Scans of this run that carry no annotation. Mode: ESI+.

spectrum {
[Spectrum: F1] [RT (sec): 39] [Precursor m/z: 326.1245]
324.1921; 51% / 309.1407; 44% / 308.1231; 32% / 307.1315; 31%
283.2008; 32% / 238.1278; 42% / 235.1126; 31% / 231.1323; 32%
221.0903; 33% / 219.1085; 37% / 201.1011; 81% / 196.0994; 34%
195.1085; 43% / 193.0946; 34% / 192.1120; 44% / 187.0859; 42%
182.0818; 32% / 180.0685; 31% / 178.0998; 52% / 177.0610; 41%
175.1242; 36% / 175.0830; 52% / 166.0905; 36% / 165.0594; 58%
161.0816; 44% / 160.0771; 44% / 159.0929; 41% / 151.0878; 32%
148.0740; 50% / 147.0434; 57% / 146.0637; 46% / 136.0748; 100%
133.0765; 38% / 130.0503; 30% / 121.0795; 50% / 119.0512; 39%
}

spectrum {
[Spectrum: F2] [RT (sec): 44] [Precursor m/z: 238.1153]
238.1183; 10% / 222.0942; 9% / 221.0914; 90% / 194.1367; 6%
193.1328; 53% / 193.0963; 15% / 192.1071; 4% / 179.0826; 3%
177.1011; 4% / 176.0889; 10% / 175.0865; 100% / 174.0905; 4%
165.1007; 4% / 149.1062; 2% / 148.0950; 6% / 147.0913; 48%
146.0822; 10% / 146.0594; 4% / 145.0758; 3% / 135.0906; 8%
135.0672; 15% / 134.0582; 3% / 133.0738; 6% / 125.0468; 7%
123.0432; 3% / 121.0767; 16% / 120.0684; 4% / 119.0586; 10%
110.0598; 3% / 109.0750; 13% / 108.0676; 11% / 106.0639; 3%
94.0634; 4% / 93.0574; 5% / 92.0485; 7% / 80.0497; 3%
}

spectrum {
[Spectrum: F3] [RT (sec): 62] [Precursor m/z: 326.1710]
326.1732; 73% / 311.1309; 35% / 308.1613; 36% / 308.1322; 30%
266.1568; 29% / 263.1397; 35% / 251.1203; 31% / 239.1430; 43%
238.1305; 71% / 218.1281; 58% / 207.1090; 47% / 203.1176; 40%
197.1284; 72% / 195.0787; 29% / 193.0608; 64% / 181.0956; 31%
180.0691; 40% / 179.1104; 30% / 176.0794; 31% / 175.0918; 34%
166.0865; 50% / 165.0638; 47% / 162.0525; 30% / 151.1206; 36%
149.1076; 34% / 147.0896; 30% / 138.1043; 56% / 137.1074; 100%
124.0985; 31% / 122.0600; 29% / 120.0810; 90% / 118.0656; 29%
112.0737; 38% / 111.0900; 46% / 97.0293; 30% / 84.0815; 37%
}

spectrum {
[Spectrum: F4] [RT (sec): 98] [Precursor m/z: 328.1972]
328.1972; 22% / 270.1535; 12% / 269.1496; 95% / 253.1232; 9%
252.1395; 9% / 251.1415; 33% / 238.1688; 13% / 233.1359; 13%
221.1270; 24% / 215.1178; 17% / 213.1213; 18% / 203.1183; 13%
195.1141; 8% / 192.1238; 13% / 191.1184; 59% / 191.0437; 11%
189.0994; 10% / 180.1214; 9% / 179.1171; 100% / 178.1082; 50%
177.1014; 11% / 175.0876; 8% / 165.0977; 9% / 164.0939; 18%
163.1207; 45% / 163.0858; 16% / 162.1146; 15% / 162.0922; 10%
161.1088; 12% / 151.1233; 11% / 149.1043; 10% / 139.0472; 9%
134.0992; 10% / 123.0909; 19% / 121.0745; 9% / 110.0586; 10%
}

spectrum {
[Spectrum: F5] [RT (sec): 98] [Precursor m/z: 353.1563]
351.1584; 11% / 336.1338; 13% / 335.1603; 11% / 317.1162; 11%
309.1660; 10% / 294.1079; 19% / 293.1523; 14% / 292.1399; 11%
291.1248; 14% / 264.1216; 10% / 262.1539; 12% / 252.1213; 13%
251.1218; 11% / 250.1181; 66% / 249.1561; 10% / 247.1122; 14%
238.1310; 11% / 225.1170; 13% / 221.1108; 14% / 207.1095; 16%
205.0957; 26% / 204.0754; 12% / 191.0838; 42% / 180.0824; 24%
179.1152; 12% / 179.0802; 100% / 177.0322; 12% / 166.0926; 10%
163.1255; 13% / 161.1058; 13% / 151.0863; 12% / 147.0933; 10%
140.0764; 11% / 138.0524; 14% / 136.0735; 11% / 130.0475; 12%
}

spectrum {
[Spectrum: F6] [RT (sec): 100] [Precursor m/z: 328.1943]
326.2072; 24% / 311.1706; 22% / 269.1483; 56% / 256.1713; 16%
252.1395; 16% / 251.1372; 49% / 241.1140; 17% / 238.1668; 15%
236.1057; 17% / 233.1270; 30% / 233.0967; 21% / 221.1296; 28%
215.1185; 22% / 211.0805; 15% / 210.0899; 18% / 207.1069; 19%
205.0990; 17% / 200.1220; 20% / 198.1138; 16% / 195.0731; 17%
192.1177; 23% / 191.1166; 100% / 190.1053; 16% / 179.1164; 80%
178.1088; 26% / 177.1047; 24% / 163.1187; 25% / 163.0880; 19%
162.1127; 16% / 150.1534; 15% / 150.0747; 19% / 145.0677; 16%
136.0729; 24% / 135.0966; 18% / 107.0704; 16% / 88.0412; 15%
}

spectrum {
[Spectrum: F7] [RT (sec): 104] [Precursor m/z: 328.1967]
328.1962; 69% / 311.1626; 25% / 271.1304; 19% / 269.1486; 37%
267.1310; 20% / 266.1343; 18% / 252.1456; 14% / 251.1384; 68%
239.1470; 15% / 238.1658; 31% / 237.1579; 25% / 233.1271; 31%
224.0922; 15% / 221.1332; 24% / 217.1316; 15% / 217.0960; 22%
215.1150; 37% / 205.1330; 19% / 205.1043; 15% / 203.1251; 21%
201.1215; 14% / 198.1129; 16% / 191.1166; 100% / 189.1019; 46%
179.1171; 43% / 178.1097; 16% / 177.1018; 39% / 163.1203; 25%
162.1137; 20% / 161.1127; 26% / 150.0708; 14% / 149.1027; 18%
138.0588; 16% / 136.1112; 16% / 135.0908; 15% / 122.0822; 21%
}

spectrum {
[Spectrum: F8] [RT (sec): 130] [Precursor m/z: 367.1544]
365.1713; 92% / 331.1451; 26% / 302.1480; 100% / 291.1266; 27%
285.1296; 26% / 275.1469; 30% / 271.1093; 23% / 258.1110; 39%
238.1156; 25% / 237.1254; 42% / 234.1461; 23% / 231.1118; 28%
230.0826; 25% / 209.0885; 23% / 205.1205; 27% / 205.0993; 22%
196.1139; 24% / 192.0640; 24% / 189.0671; 36% / 188.0730; 34%
183.0946; 25% / 182.0877; 23% / 178.0902; 32% / 170.0584; 24%
166.0629; 23% / 163.1199; 28% / 163.0861; 24% / 155.0818; 23%
148.0765; 44% / 147.0655; 24% / 146.0621; 60% / 144.0768; 32%
129.0676; 23% / 98.0697; 37% / 97.0764; 26% / 95.0541; 33%
}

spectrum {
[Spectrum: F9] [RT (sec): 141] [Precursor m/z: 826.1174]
624.0389; 2% / 623.0302; 15% / 622.0284; 100% / 621.8694; 1%
571.9634; 1% / 540.0038; 2% / 510.3046; 1% / 238.1265; 1%
208.1133; 1% / 207.1557; 1% / 206.1002; 3% / 205.0963; 23%
204.8846; 1% / 192.1147; 1% / 190.9754; 1% / 190.0724; 1%
189.0731; 6% / 188.0699; 44% / 175.1153; 2% / 159.0900; 3%
146.0582; 2%
}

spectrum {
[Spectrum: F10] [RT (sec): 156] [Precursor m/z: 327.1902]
327.1899; 100% / 325.1845; 4% / 309.1862; 6% / 309.1473; 4%
289.1238; 4% / 270.1473; 4% / 267.2085; 6% / 237.1572; 5%
236.1516; 4% / 227.1380; 38% / 224.1409; 5% / 221.1254; 4%
215.1148; 5% / 209.1236; 4% / 208.0981; 5% / 198.1295; 4%
198.0609; 6% / 197.1278; 6% / 196.1128; 4% / 191.1197; 4%
182.0819; 5% / 180.1040; 12% / 180.0602; 4% / 179.1172; 5%
178.0548; 4% / 163.0846; 8% / 162.0934; 5% / 147.0929; 4%
146.1039; 4% / 137.1094; 5% / 136.1077; 4% / 135.0929; 9%
104.0457; 4% / 98.0757; 5% / 95.0444; 4% / 83.0519; 4%
}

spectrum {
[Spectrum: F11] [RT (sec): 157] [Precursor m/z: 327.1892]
327.1894; 100% / 311.1614; 9% / 309.2323; 19% / 267.2035; 20%
245.1239; 8% / 243.1067; 8% / 237.1572; 9% / 236.1497; 9%
235.1404; 9% / 231.1127; 13% / 227.1369; 25% / 225.1086; 12%
222.1036; 9% / 215.0779; 9% / 208.0963; 8% / 206.0458; 10%
201.1048; 12% / 200.1234; 9% / 197.1267; 9% / 193.0979; 12%
189.1011; 9% / 187.0853; 11% / 179.1216; 9% / 179.0771; 14%
177.1429; 10% / 168.1024; 10% / 166.0425; 9% / 165.1048; 15%
163.1202; 9% / 153.1046; 9% / 135.0934; 9% / 114.1270; 8%
112.0789; 14% / 95.0503; 10% / 94.0642; 8% / 81.0322; 10%
}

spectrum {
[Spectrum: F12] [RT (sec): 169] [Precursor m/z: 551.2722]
429.6801; 3% / 372.1044; 3% / 321.1042; 3% / 301.1549; 5%
299.1199; 5% / 284.1107; 6% / 283.0955; 3% / 266.0994; 3%
264.0842; 14% / 252.1414; 17% / 251.1389; 100% / 248.0955; 3%
247.0779; 6% / 246.0755; 4% / 239.1030; 7% / 236.0916; 5%
235.1190; 5% / 234.1118; 19% / 223.0794; 3% / 222.0738; 10%
221.0882; 4% / 204.1036; 4% / 199.1075; 3% / 194.0853; 3%
194.0183; 3% / 192.0954; 3% / 180.0638; 3% / 165.0524; 4%
164.0435; 9% / 163.0390; 78% / 162.0696; 3% / 146.0319; 3%
139.0383; 3% / 135.0602; 3% / 117.0407; 3% / 89.1090; 3%
}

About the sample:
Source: Solanum tuberosum
Mass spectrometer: maXis Impact
Strain: Purple Majesty
Material: potato tuber
Treatment: Chips
Method: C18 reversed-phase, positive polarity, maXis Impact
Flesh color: Purple
Study: Potato Metabolites - C18-LC-MS/MS - Positive Polarity
